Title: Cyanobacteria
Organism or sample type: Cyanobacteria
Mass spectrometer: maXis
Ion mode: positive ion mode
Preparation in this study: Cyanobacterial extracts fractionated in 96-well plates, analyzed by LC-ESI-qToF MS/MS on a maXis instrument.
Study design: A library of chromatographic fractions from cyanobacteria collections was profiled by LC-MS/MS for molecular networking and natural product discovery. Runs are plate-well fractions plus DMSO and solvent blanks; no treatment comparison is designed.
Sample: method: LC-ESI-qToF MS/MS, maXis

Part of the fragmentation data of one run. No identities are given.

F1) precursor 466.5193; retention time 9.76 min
strong (>30%): 172.117 431.261 382.305 157.099 273.184 447.330 177.110 216.018 192.000 283.313 143.006 383.177 240.270 270.319

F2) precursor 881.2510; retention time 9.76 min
strong (>30%): 471.104 473.101
medium (5-30%): 472.108 172.115 474.107 475.101
weak (<5%): 268.030 522.590 472.802 833.545 219.074 128.144 409.186 476.096

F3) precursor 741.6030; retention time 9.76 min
strong (>30%): 382.305 383.306
medium (5-30%): 226.952 739.618 539.443 384.324 672.418 155.087 615.415 738.479 440.202 123.110 424.891 383.267

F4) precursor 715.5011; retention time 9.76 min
strong (>30%): 378.261
medium (5-30%): 379.262 360.251 226.947 376.242 140.030 180.098 294.955 348.357 446.872 713.486 318.863 339.832 712.484

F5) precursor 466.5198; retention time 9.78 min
strong (>30%): 172.111 383.318 263.139 226.946 241.191 284.806 347.296 259.202 409.263 206.161 294.955 393.217 279.188

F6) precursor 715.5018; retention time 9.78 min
strong (>30%): 378.262
medium (5-30%): 379.264 360.248 158.121 514.373 279.201 118.074 140.109 213.137 394.900 593.548 250.182 377.244 306.894

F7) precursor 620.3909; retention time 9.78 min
strong (>30%): 352.893 610.439 618.423 617.422 277.106 617.561 229.054 430.923 596.825 193.130 584.895 212.200 361.254 393.197

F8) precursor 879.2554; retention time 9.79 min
strong (>30%): 471.104 473.100
medium (5-30%): 472.108 226.947 172.117 474.098 116.054 475.100 200.948 268.022 301.206 286.037 358.923 400.871

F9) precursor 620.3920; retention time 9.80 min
strong (>30%): 618.433 617.932 226.946 617.411 274.169 480.189 335.776 234.100 406.305 609.407 179.964 220.145 485.235 521.585

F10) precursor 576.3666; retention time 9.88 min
strong (>30%): 573.900 574.413 574.515 305.167 565.363 565.892 254.310 574.365 442.857 341.335 365.203 440.341 456.270 373.169

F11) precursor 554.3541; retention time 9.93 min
strong (>30%): 239.198 240.270 456.831 282.276 231.107 543.868 222.926 129.075 354.016 519.341 144.074 226.954 371.958 498.895

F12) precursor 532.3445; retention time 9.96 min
strong (>30%): 489.364 349.848 362.936 521.370 215.100 175.968 489.549 529.404 310.825 385.366 202.972 529.343 349.714 148.113

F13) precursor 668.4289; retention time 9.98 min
strong (>30%): 360.250 140.106
medium (5-30%): 361.256 339.264 378.260 180.099 287.159 582.377 159.130 584.370 542.363 369.280 363.299 513.258

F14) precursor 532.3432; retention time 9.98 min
strong (>30%): 530.381 465.224 232.127 240.925 530.348 375.197 395.731 221.144 437.230 274.178 514.463 529.879 489.351 521.353

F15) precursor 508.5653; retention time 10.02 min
strong (>30%): 371.170 226.097 451.808 432.863 499.357 256.259 376.247 466.466 270.310 280.866 285.189 299.150 439.848 453.786

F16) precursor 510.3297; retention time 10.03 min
strong (>30%): 508.580 226.948 306.894 362.924 508.360
medium (5-30%): 322.174 414.802 210.112 232.127 318.797 188.102 308.895 323.150 342.163

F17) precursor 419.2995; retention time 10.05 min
strong (>30%): 359.292 360.297 226.950
medium (5-30%): 349.317 361.334 416.432 140.962 329.200 349.180 177.052 181.106 380.759 417.247 417.417

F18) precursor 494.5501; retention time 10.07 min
strong (>30%): 226.950 489.343 288.920 294.939
medium (5-30%): 489.827 492.361 229.802 242.288 273.188 427.122 424.896 374.728 492.562 308.210

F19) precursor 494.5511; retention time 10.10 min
strong (>30%): 226.951 492.557 453.773 362.926 304.145 483.929 184.129 270.311 467.279
medium (5-30%): 453.336 277.176 379.807 233.239 491.383

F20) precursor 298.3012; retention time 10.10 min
strong (>30%): 184.888 161.141 141.068 253.197 209.060 233.227 258.277 185.891

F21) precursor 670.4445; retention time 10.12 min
strong (>30%): 360.250 361.254 158.120
medium (5-30%): 624.420 338.268 226.955 668.448 543.390 339.268 599.423 378.257 625.443 430.910 362.925

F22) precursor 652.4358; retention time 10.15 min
strong (>30%): 376.245
medium (5-30%): 360.250 377.247 158.120 212.197 226.954 379.905 376.672 616.492 174.120 584.707 158.965 378.258 585.414

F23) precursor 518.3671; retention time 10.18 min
strong (>30%): 149.065 274.241 279.195 137.099 184.888 280.196 262.181 310.903 151.140 179.065 184.927 479.360 488.823 380.828

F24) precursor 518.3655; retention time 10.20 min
strong (>30%): 311.925 516.357 516.504 488.339 383.193 482.288 194.191 279.199 337.858 369.180 437.314 232.164 515.651 362.935

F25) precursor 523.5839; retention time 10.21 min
strong (>30%): 320.866 184.887 521.393 238.903 135.983 203.920 113.133 270.315 252.877 254.882 317.915 448.363 521.340 521.579

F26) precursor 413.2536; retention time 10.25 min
strong (>30%): 410.468 301.136 411.303 411.472
medium (5-30%): 402.099 302.139 381.321 396.308 382.315 214.251 410.249 347.314 121.089 189.014

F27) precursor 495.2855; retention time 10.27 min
strong (>30%): 226.950 362.926
medium (5-30%): 492.557 270.313 294.942 380.244 288.914 166.090 281.252 169.035 117.126 203.905 221.916 351.189

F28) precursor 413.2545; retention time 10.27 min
strong (>30%): 410.463 301.134 149.096 371.160 411.302 165.165 203.020 411.472
medium (5-30%): 317.960 312.229 411.338 388.799 302.137

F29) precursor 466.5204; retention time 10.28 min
strong (>30%): 243.287 259.910 425.210 211.240 417.236 400.796 390.839 401.794 172.167 451.447 393.231 449.263 128.106 431.269

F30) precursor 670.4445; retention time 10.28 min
strong (>30%): 360.250 158.116
medium (5-30%): 361.259 333.202 140.105 338.272 378.259 226.950 181.188 377.240 667.403 584.400 277.173 544.384

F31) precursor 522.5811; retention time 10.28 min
strong (>30%): 413.278 388.851 184.888 320.856 520.576 278.944 520.374 317.832 163.909 237.133 318.866 474.737 504.438 520.814

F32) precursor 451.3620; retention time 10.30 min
strong (>30%): 449.159 313.181 133.865 421.378 441.214 381.282 382.278 431.253 199.069 315.195 184.880 369.241 413.268 449.195

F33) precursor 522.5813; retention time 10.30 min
strong (>30%): 184.890 520.581 320.864 452.382 451.373 382.184 379.121 351.063 247.910 413.279 269.868 338.864 520.337 222.163

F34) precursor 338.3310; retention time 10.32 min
strong (>30%): 321.310 156.142 151.148 140.106
medium (5-30%): 298.312 135.111 196.955 240.230 212.203 123.121 149.134 109.099 125.095 181.159

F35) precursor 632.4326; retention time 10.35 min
strong (>30%): 421.256 430.913 362.922 226.952 422.257 376.242 630.450 213.200 338.260 377.244 234.183
medium (5-30%): 212.202 158.964 460.232

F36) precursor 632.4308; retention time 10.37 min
strong (>30%): 421.255 362.925 226.950 234.181 430.917 158.961
medium (5-30%): 422.259 212.198 376.248 423.257 134.093 498.903 377.249 630.469

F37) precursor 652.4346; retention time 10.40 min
strong (>30%): 376.245
medium (5-30%): 377.250 226.951
weak (<5%): 378.253 650.486 649.427 650.654 234.184

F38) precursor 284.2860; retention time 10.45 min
strong (>30%): 266.284 266.976 261.924
medium (5-30%): 260.142 108.947 142.167 243.888 282.283 154.157 207.177 264.980 220.863 260.036 153.131

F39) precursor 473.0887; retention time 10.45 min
strong (>30%): 471.106
medium (5-30%): 471.323 172.114 249.073 286.050 128.143 288.020 116.057 271.041 386.219 135.118 118.049 200.959 226.953

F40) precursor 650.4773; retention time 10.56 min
strong (>30%): 376.247
medium (5-30%): 377.247 360.251 354.262 647.446 361.257 158.119 374.232 226.950 648.442 362.940 315.192 442.869
weak (<5%): 179.095

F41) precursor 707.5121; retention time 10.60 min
strong (>30%): 496.340 497.345
medium (5-30%): 226.954 705.480 705.163 158.962 658.453 488.775 121.104 705.924 498.351 230.959 160.965 155.991

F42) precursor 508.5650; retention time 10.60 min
strong (>30%): 371.168 506.570 301.188 469.355 474.799 235.045 272.937 320.864 377.251 506.351 276.904 226.959 306.895 431.688

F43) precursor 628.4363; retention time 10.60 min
strong (>30%): 376.245 377.246 360.245
medium (5-30%): 226.950 488.761 541.429 625.552 626.439 625.627 128.955 240.101 235.127 626.633 490.356

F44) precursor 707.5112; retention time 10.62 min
strong (>30%): 496.340 497.338
medium (5-30%): 498.341 200.953 226.952 158.961 243.145 499.375 204.188 158.116 319.881 359.203 704.789 495.876

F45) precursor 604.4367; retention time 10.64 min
strong (>30%): 601.463 234.184 226.950 362.920 602.459 586.446 420.805 439.369 472.897 587.821 568.862 393.261 158.967 290.919

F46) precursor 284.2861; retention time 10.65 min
strong (>30%): 172.108 95.086 217.120 243.882

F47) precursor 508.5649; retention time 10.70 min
strong (>30%): 252.883 391.134 226.949 135.051 469.802 371.160 506.451 238.905 275.121 465.386 297.180 353.153 471.248 471.110

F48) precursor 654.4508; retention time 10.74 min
strong (>30%): 376.245
medium (5-30%): 360.247 377.251 226.951 234.179 652.459 294.948 180.097 515.873 551.364 361.256 651.645 588.424 447.903

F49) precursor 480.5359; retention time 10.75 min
strong (>30%): 477.343 232.131 465.306 256.263 251.124 439.948 241.163 434.256 243.096 347.292 399.048 442.268 135.056 381.306

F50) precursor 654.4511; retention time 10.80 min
strong (>30%): 376.248 377.250
weak (<5%): 378.251

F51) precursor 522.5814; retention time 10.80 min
strong (>30%): 320.863 520.590 184.889 520.832 384.293 242.283 270.317 271.332
medium (5-30%): 255.276 158.116 416.246 520.495 284.954 320.907

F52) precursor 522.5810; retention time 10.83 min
strong (>30%): 520.576 388.853 320.861 456.843 184.890 252.876 519.840 520.480 133.081 382.306 186.894 254.888 460.344 253.039

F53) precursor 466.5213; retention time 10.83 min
strong (>30%): 463.398 242.286 430.928 461.378 463.295 184.891 243.291 234.192 171.112 263.004 226.952 271.316 349.886 158.960

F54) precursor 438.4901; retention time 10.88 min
strong (>30%): 371.155 242.283 214.260 435.348 100.088 436.356 214.242 243.000 264.109 197.117 315.162 374.008 179.105 244.286

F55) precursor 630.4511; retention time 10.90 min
strong (>30%): 376.246
medium (5-30%): 377.249 362.925 226.950 430.915 498.901 378.247
weak (<5%): 158.963 174.114 212.200 358.232 626.482 234.178 354.267

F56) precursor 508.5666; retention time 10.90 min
strong (>30%): 306.893 226.949 308.888 441.297 156.145 345.903 429.879 449.776 371.820 139.143 425.347 381.326 149.089 212.198

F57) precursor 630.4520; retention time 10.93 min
strong (>30%): 376.245 377.249
medium (5-30%): 226.953 362.925 378.249 430.913
weak (<5%): 628.463 338.268 158.964 498.898

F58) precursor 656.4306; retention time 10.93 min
strong (>30%): 360.251 376.247 654.466 140.104 361.251
medium (5-30%): 158.116 378.261 180.097 362.259 338.268 377.246 345.233 320.183 524.825

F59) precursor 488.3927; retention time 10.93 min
strong (>30%): 226.952 373.145 485.339 364.195 415.167 249.159 486.513 347.181 485.287 249.118 184.886 206.044 422.867 216.920

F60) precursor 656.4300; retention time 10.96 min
strong (>30%): 376.246 360.251 377.252
medium (5-30%): 654.470 361.258 654.531 653.683 158.116 653.634 226.960 619.889 378.261 424.339 275.129

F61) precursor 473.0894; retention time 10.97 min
strong (>30%): 471.106
medium (5-30%): 471.332 172.116 226.951
weak (<5%): 470.361 158.960 336.837 287.032 268.965 268.943 268.030 336.919 174.109 471.192

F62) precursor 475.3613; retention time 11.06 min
strong (>30%): 473.101 226.947
medium (5-30%): 473.490 132.986 158.960 174.940 172.117 473.344 220.167 118.050 473.172 173.120 472.233 416.297

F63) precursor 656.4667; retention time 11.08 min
strong (>30%): 376.244
medium (5-30%): 377.249 360.252
weak (<5%): 378.255 654.474 354.263 226.951 388.849

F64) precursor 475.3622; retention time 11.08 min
strong (>30%): 172.115 473.101 472.094 473.386 473.490 260.890 116.053 119.073 274.993 270.981 277.222 472.493
medium (5-30%): 226.951 421.227

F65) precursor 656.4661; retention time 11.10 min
strong (>30%): 376.245
medium (5-30%): 377.249 360.246 226.949 361.250 646.287 439.480 654.475 432.097 453.909 140.109 401.361 174.106 230.931

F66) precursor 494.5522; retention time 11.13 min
strong (>30%): 226.952
medium (5-30%): 492.561 362.926 270.315 158.966 254.828 415.796 471.796 409.267 168.997 321.174 150.128 447.904 451.292

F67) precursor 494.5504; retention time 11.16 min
strong (>30%): 226.952 362.924 242.283 270.307
medium (5-30%): 492.550 283.319 310.828 447.769 158.966 320.877 276.781 216.058 451.802 271.242

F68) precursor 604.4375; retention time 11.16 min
strong (>30%): 376.245 234.181
medium (5-30%): 377.248 378.254 235.183 156.100 354.256 158.960 394.260 601.430 393.263 226.943 353.838 210.186

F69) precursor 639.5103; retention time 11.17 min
strong (>30%): 338.267 158.117
medium (5-30%): 140.108 339.272 596.521
weak (<5%): 362.942 636.494 158.958 213.212 244.129 151.146 311.293 451.510 234.172

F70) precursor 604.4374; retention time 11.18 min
strong (>30%): 376.242
medium (5-30%): 377.246 234.180
weak (<5%): 165.050 393.259 601.450 378.248 602.457 212.196

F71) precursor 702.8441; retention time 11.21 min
strong (>30%): 430.913 226.951 362.926 376.242
medium (5-30%): 498.903 158.963 566.882 431.916 338.266 252.878 294.932 354.261 217.086 347.190

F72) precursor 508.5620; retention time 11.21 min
strong (>30%): 256.299 441.294 413.358 474.295 505.829 505.324 362.938 209.030 284.291 499.230 374.969 437.229 389.820 339.138

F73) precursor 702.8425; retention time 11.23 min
strong (>30%): 430.912 226.950 362.927
medium (5-30%): 566.889 498.902 376.251 431.923 700.527 700.566 685.509 682.505 165.105 494.574 631.474

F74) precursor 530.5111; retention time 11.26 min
strong (>30%): 226.953
medium (5-30%): 528.554 158.964 227.952 362.921 462.344 528.441 430.921 462.383 190.050 258.901 428.357 527.317 414.780

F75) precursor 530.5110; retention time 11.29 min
strong (>30%): 226.951
medium (5-30%): 158.967 528.438 227.954 528.560 338.348 241.123 329.005 528.327 359.184 527.432 259.924 509.285 253.153

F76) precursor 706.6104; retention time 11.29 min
strong (>30%): 226.953 430.920 158.964 362.928
medium (5-30%): 498.907 703.472 227.947 264.271 354.280 670.467 106.950 199.067 640.614 289.095

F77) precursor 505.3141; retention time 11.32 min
strong (>30%): 256.261 502.502 264.077 263.065 503.493 320.879 230.092 212.194 279.700 254.285 439.160
medium (5-30%): 200.947 437.164 441.043

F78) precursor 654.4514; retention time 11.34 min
strong (>30%): 376.248
medium (5-30%): 377.248 652.464 360.251 226.956 379.915 362.927 234.180 122.097 651.984
weak (<5%): 361.254 235.185 443.276 77.054

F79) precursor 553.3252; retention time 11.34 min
strong (>30%): 497.279 498.282
medium (5-30%): 508.544 509.539 360.254 550.628 551.624 226.949 551.387 441.220 158.968 273.201 386.164 158.129

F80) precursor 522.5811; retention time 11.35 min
strong (>30%): 270.313 320.858 226.949 388.850 184.889 488.837 244.088 268.301 520.580 240.178
medium (5-30%): 340.372 492.836 519.336 478.907

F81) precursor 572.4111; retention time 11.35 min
strong (>30%): 360.253 158.118 140.108 569.448 361.257 530.526
medium (5-30%): 378.266 338.271 520.360 531.529 570.358 112.116 180.100 259.020

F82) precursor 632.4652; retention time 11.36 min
strong (>30%): 376.247 360.251 158.963 430.917 234.183 377.250 226.950 630.473
medium (5-30%): 362.928 498.902 294.941 140.107 338.269 378.254

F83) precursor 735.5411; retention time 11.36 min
strong (>30%): 524.372 525.375
medium (5-30%): 226.953 732.652 158.964 526.367 234.180 430.914 294.940 227.950 731.553 362.931 290.186 650.932

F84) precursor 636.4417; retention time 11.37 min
strong (>30%): 360.250 362.926 226.952 430.914
medium (5-30%): 633.489 140.109 158.117 361.253 431.923 632.484 633.417 158.964 498.901 338.269

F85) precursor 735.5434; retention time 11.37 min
strong (>30%): 524.371 525.372
medium (5-30%): 158.965 430.916 226.949 526.384 732.641 733.854 733.455 733.551 392.222 143.130 362.926 590.119

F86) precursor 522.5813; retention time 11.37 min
strong (>30%): 252.874 520.579 270.314 226.952 320.859 388.858 252.266 218.926 519.832 182.891 465.241 216.918 223.021 184.887

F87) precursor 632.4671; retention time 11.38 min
strong (>30%): 360.249 376.244 226.951 158.117 362.923 430.914 377.250 630.472 158.962
medium (5-30%): 140.107 234.180 378.265 338.267 630.567

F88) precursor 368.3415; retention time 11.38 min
strong (>30%): 282.315 326.341
medium (5-30%): 283.321 308.335 327.342 184.885 199.168 165.051 129.990 301.212 268.311 324.320 185.962 281.754

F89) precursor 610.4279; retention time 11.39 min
strong (>30%): 360.251 361.255
medium (5-30%): 140.106 158.117 338.270 212.201 378.264 520.579 339.267 362.251 180.095 159.125 226.953 508.544

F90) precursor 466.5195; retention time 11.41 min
strong (>30%): 352.803 226.950 464.515 172.119 463.273 158.966 254.285 463.505 418.988 424.154 430.903 362.935 242.292

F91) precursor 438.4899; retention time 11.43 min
strong (>30%): 371.159 330.952 352.982 242.273 235.912 184.891 240.288 372.149 321.866 214.252
